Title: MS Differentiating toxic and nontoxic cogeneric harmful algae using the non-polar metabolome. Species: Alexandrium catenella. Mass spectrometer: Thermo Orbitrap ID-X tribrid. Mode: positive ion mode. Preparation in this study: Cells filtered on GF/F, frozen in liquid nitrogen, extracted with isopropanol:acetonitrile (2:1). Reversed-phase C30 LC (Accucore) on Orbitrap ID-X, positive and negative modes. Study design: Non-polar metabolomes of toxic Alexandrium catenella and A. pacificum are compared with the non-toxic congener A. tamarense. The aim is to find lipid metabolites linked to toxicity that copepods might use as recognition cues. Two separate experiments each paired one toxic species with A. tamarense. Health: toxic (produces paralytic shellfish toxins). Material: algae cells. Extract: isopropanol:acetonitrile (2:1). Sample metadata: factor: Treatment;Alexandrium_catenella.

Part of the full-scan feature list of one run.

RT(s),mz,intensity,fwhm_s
227,858.645,8.6e5,8
227,956.638,5.3e5,2
227,960.662,4.9e5,3
227,902.614,4.0e5,3
227,606.531,4.0e5,3
227,633.449,3.9e5,2
227,712.572,3.7e5,3
227,784.558,3.7e5,4
228,628.494,1.8e6,3
228,842.650,6.5e5,4
228,611.536,7.7e5,4
228,881.610,7.2e5,3
228,890.573,5.4e5,2
229,576.462,9.4e5,3
229,809.588,4.0e6,6
229,1070.683,8.2e5,4
230,795.574,1.4e6,7
230,1611.191,1.3e6,5
230,1851.142,6.3e5,6
230,173.449,2.0e6,3
230,807.083,1.5e6,4
230,795.191,7.8e5,5
230,200.276,5.3e5,5
230,200.277,5.3e5,4
231,173.448,2.2e6,5
231,794.203,1.7e6,5
231,692.531,1.4e6,6
231,808.098,9.1e5,4
231,788.304,3.7e5,3
231,796.578,9.2e5,7
232,738.528,1.8e6,6
232,1500.169,1.3e6,3
233,1222.886,1.2e6,4
233,446.420,1.1e6,4
233,652.478,7.5e5,6
233,1622.182,2.7e6,6
233,1481.069,1.9e6,4
234,928.636,2.4e6,4
234,890.573,1.0e6,3
234,782.593,9.0e5,4
234,747.517,6.2e5,3
234,823.086,6.0e5,3
234,773.576,5.3e5,8
234,946.665,3.7e5,2
234,678.509,4.0e6,4
234,840.634,2.2e6,4
234,768.578,1.9e6,4
234,429.394,5.0e5,4
234,838.560,4.8e5,3
235,726.531,2.1e6,4
235,726.588,2.2e6,4
235,573.488,9.5e5,4
235,683.465,5.3e5,3
236,767.484,5.4e5,4
236,814.582,1.0e6,4
236,552.462,6.9e5,5
236,706.541,5.4e5,4
237,712.572,1.4e6,4
238,675.492,1.1e6,4
238,698.568,1.1e6,4
238,816.635,5.5e5,4
238,1096.699,5.4e5,4
238,768.562,3.7e5,6
238,952.666,2.0e6,4
238,839.528,1.8e6,4
238,987.601,1.3e6,4
238,862.604,5.5e5,4
238,861.510,4.1e5,4
239,806.569,2.8e6,4
239,516.462,4.3e5,4
239,471.507,4.0e5,2
239,923.680,3.7e5,9
239,832.585,3.2e6,4
239,752.567,1.6e6,4
239,798.646,6.1e5,4
239,822.609,5.2e5,4
239,470.487,5.1e5,2
239,734.542,4.8e5,4
239,728.604,3.9e5,4
240,522.597,7.2e5,4
240,562.504,5.6e5,4
240,470.504,3.2e6,5
240,799.534,1.5e6,4
240,786.588,7.7e5,6
241,447.428,2.7e6,5
241,469.484,2.0e6,5
241,860.588,1.5e6,4
241,871.868,1.5e6,4
241,498.536,1.3e6,5
241,936.991,1.2e6,4
241,882.615,6.5e5,4
241,1365.966,6.2e5,4
241,1296.307,4.6e5,3
241,483.500,4.5e5,6
241,951.006,3.8e5,3
241,941.527,1.7e6,4
241,815.724,1.4e6,6
241,654.509,4.8e5,4
242,822.586,5.6e5,7
242,583.433,4.2e5,4
